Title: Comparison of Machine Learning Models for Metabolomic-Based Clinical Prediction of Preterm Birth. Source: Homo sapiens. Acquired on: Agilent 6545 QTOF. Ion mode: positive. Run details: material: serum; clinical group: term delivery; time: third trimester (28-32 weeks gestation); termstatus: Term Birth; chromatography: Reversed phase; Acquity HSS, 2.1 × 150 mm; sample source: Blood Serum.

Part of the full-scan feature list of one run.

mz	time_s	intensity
581.364	670	7.3e2
941.636	671	5.4e2
479.835	671	1.7e3
751.516	672	2.2e3
480.336	672	1.0e3
574.894	673	1.6e3
361.176	673	1.4e3
297.239	673	8.6e2
752.519	673	7.5e2
387.252	673	6.7e2
471.321	673	5.8e2
483.316	674	1.0e3
545.306	674	5.1e2
575.396	675	1.1e3
566.381	675	5.0e2
672.432	676	1.3e3
309.181	676	5.0e2
299.197	676	1.2e3
277.214	676	5.4e2
373.233	677	1.3e3
349.176	677	1.5e3
391.186	678	9.1e2
669.955	678	6.4e2
461.302	679	5.0e2
439.187	679	9.5e2
385.167	679	5.5e2
556.362	680	7.9e2
897.609	680	7.2e2
211.111	680	6.5e2
375.248	680	5.5e2
460.299	681	3.2e3
457.821	681	1.3e3
509.307	681	1.0e3
555.861	681	2.1e3
460.801	682	1.5e3
650.921	682	1.0e3
647.942	682	7.1e2
544.368	682	5.0e2
650.419	683	1.6e3
552.882	683	1.4e3
